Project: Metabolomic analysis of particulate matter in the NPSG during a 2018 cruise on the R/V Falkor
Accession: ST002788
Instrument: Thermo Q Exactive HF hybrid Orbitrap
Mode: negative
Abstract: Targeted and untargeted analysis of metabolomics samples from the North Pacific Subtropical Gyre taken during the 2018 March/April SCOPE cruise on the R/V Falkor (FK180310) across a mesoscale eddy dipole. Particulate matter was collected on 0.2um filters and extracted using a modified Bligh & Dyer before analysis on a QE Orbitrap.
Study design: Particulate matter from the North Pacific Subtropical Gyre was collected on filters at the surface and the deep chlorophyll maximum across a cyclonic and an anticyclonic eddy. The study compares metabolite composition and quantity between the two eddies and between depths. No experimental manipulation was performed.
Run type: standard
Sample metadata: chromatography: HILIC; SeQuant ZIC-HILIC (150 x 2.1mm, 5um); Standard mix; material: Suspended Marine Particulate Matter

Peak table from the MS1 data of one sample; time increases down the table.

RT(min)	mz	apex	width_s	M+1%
6.91	229.998	1.6e5	9	-
6.93	284.268	1.2e5	10	-
6.96	106.980	2.7e5	15	-
6.96	227.291	2.3e5	12	-
6.96	418.103	1.6e5	14	-
6.96	219.124	1.2e5	30	-
6.99	293.108	2.0e5	15	-
6.99	60.974	1.8e5	25	-
6.99	199.097	1.2e5	15	-
7.00	122.035	3.4e5	24	-
7.00	133.051	3.1e5	12	-
7.00	138.066	3.1e5	15	-
7.00	275.114	1.7e5	27	-
7.00	261.150	8.1e4	5	-
7.02	131.035	3.3e5	10	-
7.02	157.051	3.0e5	10	-
7.02	164.971	1.5e5	11	-
7.02	126.995	1.3e5	17	-
7.02	314.074	9.0e4	11	-
7.03	61.002	4.7e5	11	-
7.03	142.050	1.4e5	28	-
7.03	247.119	1.2e5	8	-
7.05	105.045	3.8e5	8	-
7.05	121.051	3.7e5	9	-
7.05	118.040	3.3e5	12	-
7.05	346.082	1.6e5	15	-
7.05	229.108	1.4e5	23	-
7.05	347.172	1.2e5	17	-
7.05	136.076	1.1e5	9	-
7.05	134.960	8.9e4	6	-
7.06	146.024	1.5e5	33	-
7.06	257.103	1.0e5	13	-
7.06	119.060	8.4e4	5	-
7.08	289.093	2.3e5	17	-
7.08	99.008	1.6e5	17	-
7.09	65.013	6.2e5	5	-
7.09	124.051	3.6e5	10	-
7.09	134.981	3.4e5	13	-
7.09	107.024	3.0e5	20	-
7.09	99.019	2.0e5	20	-
7.09	114.019	1.8e5	41	-
7.09	317.161	1.7e5	32	-
7.09	393.098	1.6e5	16	-
7.09	146.072	1.5e5	6	-
7.09	97.040	1.5e5	10	-
7.09	116.024	1.4e5	7	-
7.09	161.046	1.3e5	7	-
7.09	160.051	1.0e5	6	-
7.09	190.073	8.7e4	5	-
7.11	227.202	1.1e5	14	-
7.11	80.916	1.1e5	11	-
7.12	60.870	4.6e5	9	-
7.12	305.125	8.9e4	5	-
7.14	89.023	5.5e5	27	-
7.14	256.236	1.3e5	20	-
7.14	284.268	1.2e5	15	-
7.14	111.044	8.1e4	7	-
7.15	202.072	1.3e5	16	-
7.17	282.059	3.1e5	15	-
7.18	61.005	1.5e5	18	-
7.18	151.039	1.1e5	23	-
7.18	92.049	1.0e5	23	-
7.20	60.870	6.1e5	7	-
7.20	61.017	5.8e5	14	-
7.21	123.901	1.4e5	58	-
7.24	60.947	2.2e5	34	-
7.24	61.036	2.0e5	17	-
7.24	229.144	1.2e5	23	-
7.24	117.055	9.2e4	5	-
7.26	60.967	7.0e5	4	-
7.26	61.001	5.6e5	5	-
7.26	201.113	1.9e5	40	-
7.26	60.979	1.3e5	16	-
7.27	130.040	4.7e5	8	-
7.27	121.051	4.5e5	8	-
7.27	131.035	4.3e5	5	-
7.27	144.056	2.6e5	9	-
7.27	160.051	1.6e5	5	-
7.27	146.035	1.3e5	19	-
7.27	100.003	1.1e5	14	-
7.27	213.088	1.1e5	7	-
7.27	202.073	9.4e4	5	-
7.29	103.028	1.5e5	8	-
7.29	133.015	1.3e5	8	-
7.30	233.191	1.1e5	10	-
7.32	65.013	7.7e5	4	-
7.32	92.024	7.3e5	4	-
7.32	68.013	6.8e5	4	-
7.32	82.040	6.7e5	4	-
7.32	148.051	5.8e5	8	-
7.32	163.062	4.8e5	8	-
7.32	150.066	4.6e5	7	-
7.32	123.055	4.4e5	7	-
7.32	110.035	4.1e5	19	-
7.32	111.055	3.7e5	5	-
7.32	95.024	3.2e5	5	-
7.32	125.035	2.6e5	11	-
7.32	134.071	2.6e5	5	-
7.32	121.040	2.4e5	5	-
7.32	172.062	1.6e5	7	-
7.32	61.009	1.5e5	19	-
7.32	271.119	1.2e5	31	-
7.32	169.098	1.2e5	9	-
7.32	206.952	1.1e5	20	-
7.32	102.055	1.0e5	17	-
7.32	96.008	1.0e5	5	-
7.33	60.983	6.6e5	7	-
7.33	60.869	5.2e5	9	-
7.35	275.150	1.3e5	7	-
7.35	157.086	1.1e5	7	-
7.36	307.140	2.3e5	31	-
7.36	190.022	1.3e5	13	-
7.36	119.034	1.3e5	24	-
7.36	562.874	9.3e4	6	-
7.38	133.984	3.8e5	37	-
7.38	103.998	1.2e5	17	-
7.39	105.935	1.1e5	33	-
7.41	257.103	1.2e5	8	-
7.42	261.098	8.8e4	12	-
7.44	114.935	3.9e5	35	-
7.44	61.027	3.3e5	49	-
7.44	155.071	1.6e5	17	-
7.45	60.974	1.7e5	14	-
7.45	256.947	1.3e5	19	-
7.45	199.097	9.3e4	8	-
7.47	60.870	5.3e5	5	-
7.47	92.024	3.5e5	13	-
7.48	60.982	7.0e5	6	-
7.50	61.998	1.5e5	12	-
7.50	146.024	1.0e5	7	-
7.50	227.129	9.5e4	14	-
7.51	60.957	2.1e5	8	-
7.51	217.072	7.9e4	7	-
7.53	198.078	2.1e5	10	-
7.53	61.036	1.8e5	13	-
7.53	256.236	1.5e5	25	-
7.53	113.060	1.0e5	5	-
7.53	96.976	9.2e4	12	-
7.54	61.009	1.5e5	20	-
7.54	229.072	8.0e4	5	-
7.59	130.040	7.6e5	4	-
7.59	120.056	6.5e5	6	-
7.59	118.040	6.3e5	6	-
7.59	60.870	6.2e5	9	-
7.59	171.067	6.1e5	4	-
7.59	105.045	5.7e5	4	-
7.59	134.035	5.7e5	4	-
7.59	157.051	5.4e5	4	-
7.59	121.051	4.4e5	8	-
7.59	148.051	4.4e5	7	-
7.59	133.051	4.0e5	8	-
7.59	186.078	3.5e5	7	-
7.59	175.061	3.2e5	5	-
7.59	162.066	3.1e5	5	-
7.59	163.062	3.0e5	4	-
7.59	122.035	2.9e5	6	-
7.59	144.056	2.8e5	8	-
7.59	146.071	2.2e5	7	-
7.59	187.061	1.8e5	19	-
7.59	89.013	1.7e5	9	-
7.59	275.151	1.1e5	16	-
7.59	190.073	9.7e4	8	-
7.59	203.056	8.6e4	8	-
7.62	71.013	4.5e5	19	-
7.62	257.103	1.1e5	10	-
7.62	227.202	9.0e4	17	-
7.63	185.045	1.0e5	14	-
7.65	114.935	3.4e5	7	-
7.65	216.073	1.3e5	13	-
7.65	146.024	1.2e5	58	-
7.66	249.098	1.2e5	11	-
7.68	247.119	1.2e5	11	-
7.69	105.935	1.2e5	18	-
7.71	90.009	1.9e5	5	-
7.71	147.067	1.6e5	17	-
7.71	227.284	1.3e5	9	-
7.71	202.073	9.3e4	5	-
7.72	131.035	3.6e5	5	-
7.72	198.078	1.1e5	6	-
7.72	185.154	8.3e4	13	-
7.74	124.051	2.0e5	10	-
7.74	125.035	1.5e5	16	-
7.75	226.054	8.4e4	14	-
7.78	227.288	1.9e5	8	-
7.80	293.176	1.3e5	42	-
7.80	61.004	1.2e5	15	-
7.80	115.003	8.2e4	8	-
7.81	210.059	1.8e5	34	-
7.83	65.997	2.4e5	33	-
7.83	214.081	1.7e5	20	-
7.83	99.019	9.9e4	12	-
7.83	184.062	8.5e4	9	-
7.85	76.969	3.5e5	4	-
7.85	102.055	9.7e4	12	-
7.85	336.328	8.9e4	8	-
7.86	103.998	8.9e4	13	-
7.88	198.078	1.5e5	11	-
7.88	172.062	1.3e5	15	-
7.89	148.051	3.1e5	10	-
7.89	157.015	1.5e5	59	-
7.89	92.049	1.1e5	7	-
7.91	60.973	1.8e5	14	-
7.91	61.010	1.7e5	34	-
7.91	335.172	1.3e5	18	-
7.91	186.062	1.2e5	8	-
7.91	271.119	1.1e5	19	-
7.92	146.081	5.0e5	11	-
7.92	61.010	1.4e5	6	-
7.94	113.060	9.5e4	14	-
7.95	60.974	1.9e5	59	-
7.97	206.952	1.5e5	25	-
7.97	347.172	8.6e4	8	-
7.97	227.128	7.9e4	10	-
7.98	308.676	1.1e5	6	-
8.00	256.947	1.6e5	30	-
8.00	158.007	1.3e5	20	-
8.00	205.062	8.8e4	8	-
8.01	66.009	2.3e5	6	-
8.01	96.976	1.0e5	5	-
8.03	304.681	3.4e5	8	-
8.03	302.683	3.1e5	6	-
8.03	60.957	3.1e5	99	-
8.04	142.916	6.9e5	13	-
8.04	306.678	2.1e5	9	-
8.06	140.918	5.9e5	12	-
8.06	60.967	5.6e5	7	-
8.06	169.849	2.1e5	20	-
8.07	300.009	3.5e5	15	-
8.07	114.935	3.3e5	36	-
8.07	322.065	3.3e5	13	-
8.07	122.035	2.1e5	8	-
8.07	92.049	1.3e5	9	-
8.07	185.154	1.2e5	15	-
8.07	171.847	9.4e4	8	-
8.09	302.007	4.1e5	16	-
8.09	147.067	2.1e5	6	-
8.09	60.947	1.9e5	20	-
8.09	64.000	1.4e5	9	-
8.09	146.072	9.5e4	4	-
8.10	60.957	1.7e5	13	-
8.10	167.851	1.4e5	18	-
8.10	178.002	9.1e4	7	-
8.12	263.114	2.5e5	60	-
8.12	61.009	1.8e5	10	-
8.12	108.019	8.9e4	5	-
8.13	61.036	2.4e5	34	-
8.13	79.956	1.6e5	16	-
8.13	119.034	1.2e5	9	-
8.13	152.970	1.1e5	4	-
8.15	293.176	1.2e5	22	-
8.15	227.202	1.0e5	5	-
8.15	199.061	9.0e4	8	-
8.16	169.086	1.0e5	9	-
8.16	365.182	8.2e4	9	-
8.18	60.869	7.3e5	5	-
8.18	227.284	1.9e5	26	-
8.20	61.017	4.7e5	5	-
8.20	194.982	1.3e5	14	-
8.20	141.001	9.6e4	28	-
8.23	60.967	5.7e5	5	-
8.23	61.027	3.0e5	8	-
8.23	105.935	1.2e5	6	-
8.24	60.869	5.7e5	21	-
8.26	60.947	1.8e5	12	-
8.26	560.876	1.7e5	33	-
8.26	155.071	1.3e5	11	-
8.26	60.979	1.1e5	6	-
8.27	136.051	7.6e5	5	-
8.27	120.056	7.1e5	5	-
8.27	150.066	6.4e5	5	-
8.27	123.055	6.3e5	5	-
8.27	134.035	6.2e5	5	-
8.27	163.062	6.2e5	6	-
8.27	122.035	6.2e5	6	-
8.27	65.997	6.2e5	6	-
8.27	81.045	6.1e5	4	-
8.27	66.009	5.9e5	6	-
8.27	107.024	5.6e5	5	-
8.27	108.019	5.1e5	5	-
8.27	95.024	5.1e5	5	-
8.27	110.035	5.0e5	6	-
8.27	111.055	4.8e5	6	-
8.27	138.066	4.5e5	4	-
8.27	147.067	4.5e5	5	-
8.27	124.051	4.5e5	5	-
8.27	175.062	4.4e5	5	-
8.27	133.051	4.3e5	7	-
8.27	186.078	4.2e5	6	-
8.27	134.071	3.9e5	7	-
8.27	86.024	3.8e5	4	-
8.27	149.046	3.6e5	6	-
8.27	189.077	3.5e5	5	-
8.27	162.067	3.2e5	5	-
8.27	125.035	3.0e5	6	-
8.27	93.008	3.0e5	6	-
8.27	98.024	3.0e5	7	-
8.27	137.035	2.9e5	5	-
8.27	114.019	2.7e5	5	-
8.27	144.056	2.6e5	9	-
8.27	75.008	2.4e5	8	-
8.27	198.078	2.3e5	14	-
8.27	202.073	2.2e5	9	-
8.27	172.062	1.8e5	14	-
8.27	100.039	1.3e5	28	-
8.27	90.009	1.2e5	12	-
8.27	96.976	1.2e5	12	-
8.27	271.119	1.1e5	12	-
8.29	130.040	5.6e5	5	-
8.29	131.035	5.4e5	5	-
8.29	171.067	4.8e5	5	-
8.29	121.051	4.7e5	5	-
8.29	118.040	4.7e5	5	-
8.30	157.051	4.1e5	5	-
8.30	76.969	3.9e5	74	-
8.30	249.098	1.1e5	24	-
8.32	289.093	3.6e5	14	-
8.32	61.027	2.6e5	10	-
8.35	116.047	4.2e5	13	-
8.36	102.055	9.4e4	5	-
8.39	61.017	4.5e5	11	-
8.39	60.967	4.2e5	11	-
8.41	105.935	9.5e4	12	-
8.45	74.024	9.7e4	8	-
8.47	61.003	1.8e5	14	-
8.48	227.202	1.0e5	8	-
8.48	335.172	9.2e4	7	-
8.48	193.973	8.7e4	9	-
8.49	336.328	8.7e4	8	-
8.51	92.024	6.1e5	4	-
8.51	163.062	4.6e5	4	-
8.51	157.086	9.3e4	12	-
8.52	185.154	8.8e4	9	-
8.54	60.980	1.4e5	13	-
8.54	256.237	1.2e5	31	-
8.55	61.998	1.6e5	19	-
8.55	245.103	1.3e5	20	-
8.55	183.044	1.2e5	14	-
8.55	257.103	1.0e5	9	-
8.57	119.034	1.8e5	22	-
8.57	273.098	1.8e5	53	-
8.57	317.161	1.6e5	22	-
8.57	60.977	1.3e5	15	-
8.57	275.114	1.2e5	17	-
8.57	257.048	1.1e5	13	-
8.57	157.000	1.1e5	8	-
8.58	60.869	6.1e5	8	-
8.58	60.957	2.9e5	20	-
8.58	61.009	1.7e5	27	-
8.58	171.102	1.2e5	21	-
8.60	60.974	1.8e5	9	-
8.61	123.901	2.6e5	10	-
8.63	235.119	8.4e4	8	-
8.64	217.072	9.5e4	10	-
8.64	102.055	9.3e4	5	-
8.69	68.013	6.5e5	6	-
8.69	92.024	6.3e5	4	-
8.69	136.051	5.7e5	7	-
8.69	82.040	5.7e5	6	-
8.69	82.029	5.6e5	4	-
8.69	150.066	4.5e5	13	-
8.69	81.045	4.2e5	5	-
8.69	122.035	3.8e5	14	-
8.69	110.035	3.5e5	5	-
8.69	124.051	3.0e5	5	-
8.69	111.019	2.2e5	14	-
8.69	95.024	2.0e5	11	-
8.69	121.040	1.9e5	18	-
8.69	93.008	1.5e5	14	-
8.70	61.017	4.2e5	9	-
8.70	60.967	3.8e5	4	-
8.70	60.947	1.7e5	10	-
8.72	130.040	5.1e5	8	-
8.72	120.056	4.0e5	14	-
8.72	157.051	4.0e5	4	-
8.72	90.009	1.9e5	13	-
8.72	144.056	1.9e5	13	-
8.72	172.062	1.5e5	14	-
8.72	225.089	1.4e5	12	-
8.72	190.073	1.4e5	6	-
8.72	146.035	1.2e5	14	-
8.72	135.982	1.1e5	35	-
8.72	348.870	1.1e5	6	-
8.72	157.000	1.1e5	13	-
8.72	125.899	1.0e5	14	-
8.73	60.869	4.4e5	4	-
8.73	157.015	1.4e5	8	-
8.75	61.002	2.7e5	6	-
8.75	227.286	1.6e5	11	-
8.75	141.001	9.4e4	14	-
8.76	262.094	5.5e5	23	-
8.76	341.109	1.2e5	17	-
8.76	146.024	1.1e5	13	-
8.78	230.103	2.1e5	13	-
8.78	123.901	2.1e5	13	-
8.78	117.055	1.1e5	4	-
8.79	60.869	6.9e5	5	-
8.79	304.104	1.7e5	17	-
8.79	346.872	1.4e5	19	-
8.81	186.113	1.7e5	12	-
8.81	233.191	8.4e4	4	-
